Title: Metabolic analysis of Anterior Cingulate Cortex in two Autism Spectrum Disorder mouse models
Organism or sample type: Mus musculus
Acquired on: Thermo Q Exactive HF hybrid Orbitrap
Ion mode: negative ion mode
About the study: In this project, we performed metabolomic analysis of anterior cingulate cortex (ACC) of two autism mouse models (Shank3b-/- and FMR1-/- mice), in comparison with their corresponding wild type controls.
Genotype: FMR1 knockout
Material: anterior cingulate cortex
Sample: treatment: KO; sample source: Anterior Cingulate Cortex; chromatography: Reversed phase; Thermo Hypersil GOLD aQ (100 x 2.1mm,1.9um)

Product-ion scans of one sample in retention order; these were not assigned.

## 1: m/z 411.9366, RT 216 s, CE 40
59.014:100 108.037:16 116.123:14 168.893:17 233.868:15 234.976:20 235.974:76

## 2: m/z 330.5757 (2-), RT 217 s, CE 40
58.736:53 61.787:54 67.417:67 78.959:100 95.148:55 143.722:66 175.026:63 618.527:59

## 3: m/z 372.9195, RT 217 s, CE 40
59.014:100 103.931:15 236.972:18 249.088:17 310.932:18

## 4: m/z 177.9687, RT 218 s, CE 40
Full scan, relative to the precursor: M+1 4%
59.014:100 90.924:4 91.922:1 91.932:3 108.924:1 133.979:1 150.935:2 151.953:2 177.969:1

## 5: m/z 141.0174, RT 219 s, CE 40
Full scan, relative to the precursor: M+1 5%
51.653:10 58.874:9 59.014:100 61.797:9 132.402:9

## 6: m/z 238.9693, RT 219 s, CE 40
59.014:100 61.018:3 116.929:71 117.930:6 142.925:20 152.933:7 154.063:3 176.896:10 194.907:52 194.980:4 195.907:7 211.947:5 220.903:8 238.971:5

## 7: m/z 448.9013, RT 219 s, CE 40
73.074:75 100.004:67 183.878:65 201.125:69 346.872:100 360.288:80 364.881:77

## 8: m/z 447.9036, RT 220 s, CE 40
126.053:71 261.918:73 300.104:100 363.878:84 389.090:78

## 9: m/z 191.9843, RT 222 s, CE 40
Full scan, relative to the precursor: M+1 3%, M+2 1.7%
59.014:100 90.924:2 91.932:2 99.926:2 107.927:7 172.940:2 174.901:2

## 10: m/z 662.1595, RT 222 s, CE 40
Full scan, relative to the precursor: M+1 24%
51.025:70 75.520:65 78.959:100 104.829:69 246.687:71 644.299:85

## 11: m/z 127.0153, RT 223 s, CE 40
63.884:88 64.893:96 83.508:100 109.397:82

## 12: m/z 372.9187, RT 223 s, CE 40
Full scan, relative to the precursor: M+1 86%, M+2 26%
59.014:100 79.942:22 115.921:24 303.343:24 314.745:23

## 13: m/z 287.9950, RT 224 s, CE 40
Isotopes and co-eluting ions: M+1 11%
54.306:8 57.101:8 58.196:8 59.014:100 59.340:8 59.615:7 62.728:7 101.133:10 108.348:8 136.432:10 142.763:9 180.955:8

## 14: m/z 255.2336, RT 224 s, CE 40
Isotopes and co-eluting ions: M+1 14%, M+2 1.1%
255.155:1 255.234:100 255.297:1 255.320:1

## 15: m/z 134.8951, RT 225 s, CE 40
92.026:1 93.035:1 99.926:4 134.895:100

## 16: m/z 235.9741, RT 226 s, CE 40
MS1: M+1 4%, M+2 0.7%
59.014:100 60.017:2 191.985:7 208.951:3 235.974:5

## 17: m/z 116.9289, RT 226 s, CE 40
99.926:33 100.926:2 116.929:100

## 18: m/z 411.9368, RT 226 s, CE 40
53.968:13 59.014:100 123.124:14 234.976:21 235.974:74 319.688:13 357.853:14

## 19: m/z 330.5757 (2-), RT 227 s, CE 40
51.409:29 51.446:36 52.603:28 52.922:30 54.690:31 72.352:31 78.959:100 83.810:33 302.298:39 647.761:43

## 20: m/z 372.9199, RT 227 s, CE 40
59.014:100 115.922:16 149.124:20 174.935:23 192.082:19 236.974:21 262.965:21 281.785:16 302.298:32

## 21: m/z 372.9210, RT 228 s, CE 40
51.072:18 59.014:100 115.920:22 174.935:22 302.297:29

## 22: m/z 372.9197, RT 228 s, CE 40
59.014:100 115.922:20 119.876:13 148.853:15 174.934:17 236.973:21 261.267:20 312.869:17

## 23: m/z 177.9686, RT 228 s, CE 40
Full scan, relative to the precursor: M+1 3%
59.014:100 90.924:4 91.922:1 91.932:2 107.927:1 150.935:1 151.952:2 177.969:2

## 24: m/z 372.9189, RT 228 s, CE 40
52.671:20 59.014:100 65.862:18 92.178:22 302.301:28

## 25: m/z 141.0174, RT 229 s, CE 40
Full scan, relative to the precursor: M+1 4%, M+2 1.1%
59.014:100 81.623:11 92.527:11

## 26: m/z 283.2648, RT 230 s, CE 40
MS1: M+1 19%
150.042:1 283.265:100

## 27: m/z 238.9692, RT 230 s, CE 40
59.014:100 61.018:5 99.926:3 116.929:74 117.929:4 142.925:19 152.933:5 176.896:12 194.907:51 194.980:3 195.908:5 211.946:3 220.903:7 238.970:4

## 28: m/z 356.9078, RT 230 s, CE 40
53.043:32 59.014:100 108.870:36 158.105:45 182.036:44 258.186:40

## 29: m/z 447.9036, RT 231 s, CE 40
67.074:66 113.090:58 302.282:100 407.132:67

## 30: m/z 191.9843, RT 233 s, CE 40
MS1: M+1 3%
59.014:100 90.924:2 99.926:3 107.927:9 132.879:2 147.994:2 149.938:2

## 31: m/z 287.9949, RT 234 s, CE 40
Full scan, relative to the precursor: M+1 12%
59.014:100 149.124:8 181.947:8 227.974:9

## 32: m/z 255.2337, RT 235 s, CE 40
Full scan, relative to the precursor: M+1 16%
63.808:1 255.234:100

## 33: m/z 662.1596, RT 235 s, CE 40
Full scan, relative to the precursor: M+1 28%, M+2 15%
78.960:100 234.814:93 262.049:81

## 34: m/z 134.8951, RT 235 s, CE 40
62.004:1 70.028:1 99.926:6 107.050:1 134.895:100

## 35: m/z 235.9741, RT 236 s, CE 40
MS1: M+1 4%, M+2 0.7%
59.014:100 60.017:2 191.985:8 208.951:3 235.974:5

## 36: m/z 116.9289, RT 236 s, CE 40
99.926:33 99.946:1 100.926:1 116.929:100

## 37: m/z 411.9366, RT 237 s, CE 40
59.014:100 80.962:15 99.926:17 234.977:17 235.974:70 305.165:14

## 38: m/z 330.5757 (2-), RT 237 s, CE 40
55.210:26 78.959:100 112.442:27 118.208:31 219.572:29 302.269:28 389.065:33 497.216:31

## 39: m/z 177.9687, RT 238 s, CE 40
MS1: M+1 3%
59.014:100 90.924:5 91.921:2 91.932:3 150.935:1 151.953:4 177.969:2

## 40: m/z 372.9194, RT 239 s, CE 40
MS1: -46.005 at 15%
59.014:100 193.963:27 194.015:20 248.209:21

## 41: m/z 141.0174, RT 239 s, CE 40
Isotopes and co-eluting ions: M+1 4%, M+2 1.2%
52.838:11 53.890:10 59.014:100 69.851:9 79.574:10 114.168:10

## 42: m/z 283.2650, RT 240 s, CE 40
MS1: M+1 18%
283.189:1 283.265:100

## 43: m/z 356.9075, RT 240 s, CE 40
78.651:54 84.762:55 91.248:59 110.783:53 135.958:100 177.968:97 267.866:61

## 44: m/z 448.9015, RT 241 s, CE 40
57.173:49 89.911:62 108.277:46 130.289:53 289.401:55 302.290:100 346.866:68

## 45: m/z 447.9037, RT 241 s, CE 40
93.892:84 149.114:100 335.686:87 399.043:75

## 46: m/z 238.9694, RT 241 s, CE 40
59.014:100 61.018:4 116.929:78 117.929:4 142.925:23 152.933:6 176.896:12 177.896:3 186.847:2 194.907:56 195.907:4 211.947:7 220.902:9 238.971:3

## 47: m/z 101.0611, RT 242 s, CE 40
99.926:60 100.926:46 100.934:17 101.024:5 101.061:100

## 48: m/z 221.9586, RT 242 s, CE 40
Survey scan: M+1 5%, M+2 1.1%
59.014:100 90.924:9 177.968:53 211.975:7

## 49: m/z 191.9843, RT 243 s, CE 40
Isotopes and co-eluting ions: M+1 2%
59.014:100 99.926:2 107.927:6 161.885:2

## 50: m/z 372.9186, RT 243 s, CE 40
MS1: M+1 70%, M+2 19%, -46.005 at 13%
59.014:100 73.076:23 73.993:17 138.116:15 216.069:16 270.817:15

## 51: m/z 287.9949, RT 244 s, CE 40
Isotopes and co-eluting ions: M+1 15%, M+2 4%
52.215:6 59.014:100 59.282:7 62.485:7 64.585:7 74.397:7 129.780:8 130.496:8 155.136:7 160.059:8 176.367:8

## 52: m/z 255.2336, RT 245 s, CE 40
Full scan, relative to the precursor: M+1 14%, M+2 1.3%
63.808:1 255.234:100

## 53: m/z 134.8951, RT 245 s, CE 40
59.004:1 92.026:2 99.926:5 134.895:100

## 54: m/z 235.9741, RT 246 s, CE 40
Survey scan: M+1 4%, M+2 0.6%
59.014:100 60.017:2 191.985:7 208.951:3 235.974:5

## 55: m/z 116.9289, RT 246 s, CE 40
99.926:34 100.926:2 116.929:100

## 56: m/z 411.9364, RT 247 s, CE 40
53.075:12 59.014:100 99.926:18 233.867:15 235.974:44 277.749:15 302.299:13

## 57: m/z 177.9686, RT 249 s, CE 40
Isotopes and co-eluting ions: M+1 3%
59.014:100 90.924:4 91.922:1 91.932:2 151.953:3 177.968:1

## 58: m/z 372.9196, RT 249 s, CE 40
59.014:100 115.922:25 184.886:16 236.972:24 339.736:18 343.703:18

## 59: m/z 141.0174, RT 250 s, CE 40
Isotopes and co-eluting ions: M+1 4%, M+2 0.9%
59.014:100 70.956:11 128.032:11

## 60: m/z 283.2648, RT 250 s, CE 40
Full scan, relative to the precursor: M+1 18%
283.173:1 283.186:1 283.265:100 283.322:1 283.339:1

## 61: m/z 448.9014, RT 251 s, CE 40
223.794:98 229.763:96 351.362:100 428.470:89

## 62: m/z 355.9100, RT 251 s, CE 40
59.014:97 80.965:53 153.922:45 177.969:70 302.281:100

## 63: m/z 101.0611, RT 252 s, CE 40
70.945:4 101.061:100

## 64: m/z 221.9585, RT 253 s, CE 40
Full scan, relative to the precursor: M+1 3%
59.014:100 67.960:6 122.619:7 170.435:7 177.969:60 211.620:8

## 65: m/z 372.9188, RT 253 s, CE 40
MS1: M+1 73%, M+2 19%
59.014:100 63.966:16 65.008:17 115.921:22 206.007:19

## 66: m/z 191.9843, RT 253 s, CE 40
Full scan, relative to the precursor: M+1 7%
59.014:100 86.897:2 90.924:2 91.932:2 107.927:7 149.938:3

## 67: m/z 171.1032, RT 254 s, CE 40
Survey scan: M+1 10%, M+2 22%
127.114:5 171.103:100

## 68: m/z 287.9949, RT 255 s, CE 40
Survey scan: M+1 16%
59.014:100 59.052:8 77.045:6 77.942:7 227.974:9 229.210:8

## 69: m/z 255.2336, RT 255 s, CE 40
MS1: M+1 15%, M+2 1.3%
63.808:1 255.234:100

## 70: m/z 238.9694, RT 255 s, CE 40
59.014:100 60.017:3 61.018:4 116.929:63 117.929:5 142.925:21 152.932:3 176.895:11 194.907:47 194.978:2 195.906:4 211.946:5 220.902:7 238.969:4

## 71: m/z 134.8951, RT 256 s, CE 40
99.926:6 134.895:100

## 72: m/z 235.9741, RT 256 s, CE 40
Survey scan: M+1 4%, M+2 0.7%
59.014:100 60.017:2 191.985:7 208.951:3 235.974:5

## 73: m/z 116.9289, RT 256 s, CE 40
99.926:34 100.926:2 116.929:100

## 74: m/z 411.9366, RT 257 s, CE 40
59.014:100 233.868:18 234.866:15 234.977:31 235.974:62 292.843:16

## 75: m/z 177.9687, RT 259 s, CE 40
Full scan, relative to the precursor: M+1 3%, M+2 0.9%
59.014:100 90.924:4 91.921:1 91.931:2 151.953:4 177.968:1

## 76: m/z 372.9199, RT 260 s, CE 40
50.913:15 59.014:100 115.921:19 129.900:19 159.093:17 174.934:32 202.966:21 236.972:22 355.948:18

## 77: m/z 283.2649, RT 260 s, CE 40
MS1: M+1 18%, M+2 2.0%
70.815:1 283.265:100

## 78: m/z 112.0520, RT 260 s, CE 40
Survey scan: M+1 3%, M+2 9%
67.613:3 73.622:3 73.658:3 77.552:4 91.399:3 93.098:3 101.131:4 112.052:100

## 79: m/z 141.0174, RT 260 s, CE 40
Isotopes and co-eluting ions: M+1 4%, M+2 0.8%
59.014:100 87.451:12

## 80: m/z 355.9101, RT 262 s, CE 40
59.014:64 177.969:52 186.828:56 191.848:51 214.109:48 281.780:46 302.296:100

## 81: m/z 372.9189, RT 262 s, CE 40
59.014:100 80.962:17 236.974:25 262.739:17 332.368:19 352.747:17

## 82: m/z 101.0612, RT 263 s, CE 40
55.038:4 101.061:100

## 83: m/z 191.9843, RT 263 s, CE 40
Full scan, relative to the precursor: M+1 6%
59.014:100 80.964:2 90.924:2 107.927:5 131.866:2 148.939:2

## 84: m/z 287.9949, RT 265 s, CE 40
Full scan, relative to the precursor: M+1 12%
59.014:100 62.149:8 66.557:8 67.929:8 212.438:10 262.492:9

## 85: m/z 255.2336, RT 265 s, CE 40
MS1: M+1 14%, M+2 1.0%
63.808:1 255.234:100

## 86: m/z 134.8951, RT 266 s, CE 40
92.025:1 99.926:5 107.052:1 134.895:100

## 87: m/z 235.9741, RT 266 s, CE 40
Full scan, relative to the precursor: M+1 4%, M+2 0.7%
59.014:100 60.017:2 191.985:8 208.951:3 235.974:5

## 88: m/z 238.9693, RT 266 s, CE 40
59.014:100 60.017:2 61.018:3 69.071:2 116.929:62 142.925:14 152.933:5 176.896:9 194.906:48 194.980:3 195.907:5 211.946:7 220.903:8 238.970:4

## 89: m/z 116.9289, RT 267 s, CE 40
99.926:33 100.926:2 116.929:100

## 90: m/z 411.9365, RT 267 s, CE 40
59.014:100 180.889:13 234.977:21 235.974:65 285.875:13 328.308:13 372.256:13

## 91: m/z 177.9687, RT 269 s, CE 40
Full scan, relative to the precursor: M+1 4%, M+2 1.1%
53.071:1 59.014:100 90.924:3 91.922:1 91.932:3 108.924:1 133.942:1 151.953:3 177.968:2
